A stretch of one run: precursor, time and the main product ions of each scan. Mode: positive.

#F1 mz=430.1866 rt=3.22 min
70.0658:35 96.0812:34 167.0704:3 177.0546:5 203.0703:9 234.1124:100 373.1300:3 430.1855:59

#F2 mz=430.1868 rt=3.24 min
70.0658:31 96.0812:31 167.0707:3 177.0554:4 203.0696:6 234.1124:100 373.1300:3 430.1852:59

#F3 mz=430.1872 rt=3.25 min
70.0658:34 96.0812:44 167.0704:4 177.0554:6 203.0698:8 234.1125:100 412.1765:3 430.1842:70

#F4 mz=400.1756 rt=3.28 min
70.0658:34 96.0812:45 177.0547:5 203.0698:6 234.1124:100 343.1165:3 400.1753:61

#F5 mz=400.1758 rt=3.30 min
70.0658:34 96.0812:47 177.0546:6 203.0699:8 234.1125:100 343.1173:3 400.1754:60

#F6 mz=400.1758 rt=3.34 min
70.0658:38 96.0813:47 177.0546:5 203.0707:7 234.1125:100 343.1180:5 400.1757:56

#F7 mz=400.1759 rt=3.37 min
70.0658:31 96.0813:44 177.0549:5 203.0701:8 234.1125:100 343.1183:5 400.1759:63

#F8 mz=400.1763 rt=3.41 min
70.0658:33 96.0812:50 177.0550:6 203.0703:8 234.1125:100 343.1176:6 400.1749:62

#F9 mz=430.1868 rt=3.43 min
70.0659:30 96.0813:53 167.0707:4 177.0546:8 203.0706:10 234.1125:100 412.1749:4 430.1865:63

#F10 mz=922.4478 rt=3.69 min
70.0660:8 96.0812:100 272.1278:10 329.1858:93 414.1914:11 452.2095:6 509.2649:50 922.4492:3

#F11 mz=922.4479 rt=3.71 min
70.0658:8 96.0812:100 272.1282:11 329.1858:95 414.1909:11 452.2070:4 509.2647:51

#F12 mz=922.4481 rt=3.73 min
70.0659:8 96.0812:100 272.1279:12 329.1858:100 414.1910:11 452.2057:5 509.2649:52

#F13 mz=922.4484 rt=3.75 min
70.0658:9 96.0812:100 272.1278:11 329.1858:96 414.1909:11 452.2080:4 509.2649:58

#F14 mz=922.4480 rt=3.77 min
70.0660:6 96.0812:100 272.1285:11 329.1858:94 414.1909:11 452.2057:4 509.2649:53

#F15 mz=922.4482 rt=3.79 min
70.0658:7 96.0812:100 272.1273:11 329.1858:95 414.1916:10 452.2051:4 509.2647:52

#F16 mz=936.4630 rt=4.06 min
70.0658:5 96.0812:100 234.1130:4 272.1280:6 329.1858:63 428.2068:13 509.2646:33

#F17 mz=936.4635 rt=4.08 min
70.0659:6 96.0812:100 234.1124:4 272.1280:7 329.1857:62 428.2067:15 452.2064:4 509.2648:36

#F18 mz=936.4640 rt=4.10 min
70.0658:5 96.0812:100 234.1126:5 272.1280:6 329.1857:64 428.2067:13 509.2646:36

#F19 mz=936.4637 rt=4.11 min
70.0659:4 96.0812:100 234.1125:5 272.1281:7 329.1858:63 428.2068:13 509.2648:34

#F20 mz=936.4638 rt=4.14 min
70.0659:5 96.0812:100 234.1128:5 272.1281:5 329.1857:61 428.2069:13 509.2645:32

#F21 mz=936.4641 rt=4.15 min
70.0658:6 96.0812:100 234.1131:4 272.1275:7 329.1858:60 428.2071:14 452.2057:3 466.2216:5 509.2648:32

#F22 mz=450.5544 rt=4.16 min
70.0658:20 96.0812:100 139.0754:7 165.0965:24 171.0963:16 177.0544:14 178.1050:6 181.0855:6 184.1043:5 234.1124:36 262.1440:15 268.1428:7 275.1502:5 281.1516:5 330.0694:8 354.0677:6 366.8361:10 385.8559:15 414.1912:15 420.1929:7 428.2090:5 450.5536:16

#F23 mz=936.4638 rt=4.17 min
70.0657:4 96.0812:100 234.1121:4 272.1282:5 329.1858:59 428.2067:12 466.2239:5 509.2649:30

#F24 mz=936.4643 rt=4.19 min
70.0659:5 96.0812:100 234.1126:5 272.1280:6 329.1858:60 428.2071:13 466.2220:5 509.2650:34

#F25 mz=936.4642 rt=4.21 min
70.0659:5 96.0812:100 234.1123:5 272.1280:6 329.1858:59 426.1903:4 428.2066:12 466.2223:6 509.2647:32 936.4620:3

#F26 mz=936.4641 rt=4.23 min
70.0659:5 96.0812:100 234.1126:5 272.1279:7 329.1858:61 428.2070:13 466.2223:4 509.2646:31

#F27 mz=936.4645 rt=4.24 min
70.0659:5 96.0812:100 234.1125:5 272.1280:6 329.1858:62 428.2068:13 466.2234:3 509.2648:32

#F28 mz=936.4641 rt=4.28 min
70.0659:5 96.0812:100 234.1124:4 272.1284:6 329.1857:60 426.1903:4 428.2065:13 466.2222:7 509.2648:31

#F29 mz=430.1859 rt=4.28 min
70.0658:84 96.0812:53 177.0547:11 203.0704:6 209.0813:3 216.1237:3 219.0648:4 232.0974:4 234.1125:38 250.1076:14 373.1282:9 412.1759:4 430.1858:100

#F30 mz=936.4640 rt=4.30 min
70.0659:5 96.0812:100 234.1130:4 246.1122:4 272.1284:5 329.1859:52 426.1916:10 428.2070:12 466.2224:18 509.2650:33 936.4632:7

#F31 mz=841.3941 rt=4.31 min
70.0658:18 96.0812:64 234.1124:100 248.0916:13 414.1910:73 428.1673:15 428.2086:16

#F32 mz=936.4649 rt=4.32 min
70.0659:6 96.0812:100 234.1130:4 246.1129:5 272.1278:6 329.1859:48 426.1904:10 428.2076:13 454.2219:4 466.2224:18 509.2650:26 936.4711:5

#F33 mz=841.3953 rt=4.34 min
70.0659:19 96.0812:59 177.0548:3 234.1125:100 248.0916:10 414.1911:72 428.1661:11 428.2078:16

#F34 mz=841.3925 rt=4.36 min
70.0658:17 96.0812:55 177.0544:4 234.1125:100 248.0916:3 414.1910:70 428.2113:21

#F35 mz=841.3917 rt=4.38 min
70.0658:15 96.0812:57 177.0546:4 234.1124:100 414.1910:73 428.2078:25

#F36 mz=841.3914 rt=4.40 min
70.0658:16 96.0812:56 177.0545:3 234.1124:100 414.1909:71 428.2078:23

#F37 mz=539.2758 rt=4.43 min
70.0658:13 96.0812:100 345.1808:47 521.2648:3 522.2734:5 539.2758:64

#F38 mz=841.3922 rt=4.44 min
70.0658:16 96.0812:58 234.1125:100 248.0920:4 414.1911:71 428.2086:20

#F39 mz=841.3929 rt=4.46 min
70.0659:17 96.0812:57 177.0550:4 234.1125:100 248.0918:5 414.1910:69 428.2081:22

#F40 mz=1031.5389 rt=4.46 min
94.0656:4 96.0812:100 148.1122:3 329.1852:10 341.1852:5 440.2072:4 454.2240:5 466.2205:3 509.2621:5 521.2647:14 523.2802:15 535.2814:8 561.2958:22 575.3129:7 604.3401:4 936.4561:4 1031.5398:10

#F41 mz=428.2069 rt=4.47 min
70.0658:22 96.0812:100 177.0546:10 203.0702:9 207.1016:7 220.0967:5 234.1124:74 248.0916:89 371.1490:9 428.2112:82

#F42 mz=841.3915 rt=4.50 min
70.0659:16 96.0812:57 177.0544:4 234.1125:100 414.1912:75 428.2077:25

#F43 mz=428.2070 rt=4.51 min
70.0658:30 96.0812:100 177.0545:11 203.0703:9 207.1008:6 234.0794:4 234.1124:68 248.0917:46 371.1488:8 407.6857:4 428.2103:85

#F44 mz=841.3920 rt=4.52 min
70.0658:16 96.0812:67 177.0544:4 234.1125:100 414.1912:68 428.2087:26

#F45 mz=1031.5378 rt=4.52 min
94.0656:3 96.0812:100 148.1125:4 260.1277:3 329.1857:13 341.1862:4 440.2085:4 454.2243:4 509.2634:8 521.2644:13 523.2809:13 535.2789:9 561.2962:18 575.3123:10 604.3367:4 1031.5358:9

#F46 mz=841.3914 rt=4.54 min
70.0658:17 96.0812:80 177.0546:3 234.1125:100 414.1910:70 428.2078:28

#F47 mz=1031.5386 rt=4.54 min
94.0660:4 96.0812:100 148.1127:4 272.1287:3 329.1863:13 341.1861:7 440.2070:5 454.2226:6 466.2239:3 509.2693:8 521.2628:12 523.2800:17 535.2811:9 561.2958:19 575.3095:10 604.3420:5 618.3560:4 851.4584:4 936.4677:4 1031.5396:8

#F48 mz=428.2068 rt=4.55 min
70.0658:15 96.0812:100 177.0547:8 203.0703:8 207.1017:6 234.0776:45 234.1140:60 371.1484:7 428.2127:66

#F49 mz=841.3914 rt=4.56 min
70.0658:19 96.0812:99 177.0550:3 234.1124:100 414.1910:65 428.2072:28

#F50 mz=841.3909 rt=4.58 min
70.0659:15 96.0812:100 232.0973:4 234.1125:89 414.1911:59 428.2068:28

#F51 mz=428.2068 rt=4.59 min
70.0658:14 96.0812:100 177.0546:8 203.0704:9 207.1015:6 234.0777:51 234.1142:61 371.1487:8 428.2131:72

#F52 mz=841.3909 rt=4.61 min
70.0658:17 96.0812:100 232.0967:3 234.1124:86 414.1909:56 428.2068:27 841.3906:4

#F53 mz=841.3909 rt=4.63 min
70.0658:17 96.0812:100 234.1124:85 414.1910:53 428.2068:28 841.3888:3

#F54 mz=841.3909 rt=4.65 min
70.0658:16 96.0812:100 234.1124:82 414.1908:50 428.2070:28

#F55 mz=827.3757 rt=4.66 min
70.0658:15 96.0812:100 181.0852:4 191.0703:35 193.0860:8 234.1125:26 246.1126:8 260.1282:12 329.1865:5 331.1164:5 371.1483:23 400.1766:9 414.1909:55 426.1910:18 428.2057:8 440.2064:26 466.2232:6 509.2597:7 590.2394:4 647.2932:5 827.3759:24

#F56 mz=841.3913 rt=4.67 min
70.0658:16 96.0812:100 234.1124:87 414.1910:57 428.2067:27 841.3938:4

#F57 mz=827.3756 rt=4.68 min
70.0658:13 96.0812:100 181.0860:5 191.0703:44 193.0859:9 234.1126:17 246.1126:9 260.1281:15 329.1860:8 331.1175:6 371.1487:27 400.1732:4 414.1912:72 426.1911:20 440.2065:35 466.2260:8 509.2629:8 590.2379:5 647.2955:6 827.3735:25

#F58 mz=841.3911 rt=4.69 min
70.0658:16 96.0812:100 234.1125:83 414.1910:54 428.2071:25 841.3891:3

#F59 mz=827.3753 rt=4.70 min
70.0659:13 96.0812:100 177.0543:3 191.0702:31 193.0863:7 234.1124:18 246.1121:14 260.1281:13 286.1428:4 329.1861:5 331.1164:4 345.1331:3 371.1488:24 399.1602:4 414.1907:60 426.1915:25 440.2066:26 466.2200:11 509.2634:6 590.2338:5 647.2971:5 827.3753:26

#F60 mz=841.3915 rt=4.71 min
70.0658:16 96.0812:100 234.1125:83 414.1909:55 428.2069:26 841.3857:4

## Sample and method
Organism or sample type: Areca catechu
MS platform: Orbitrap Fusion
Material: leaf
Setting: botanical garden, adult live plants
Title: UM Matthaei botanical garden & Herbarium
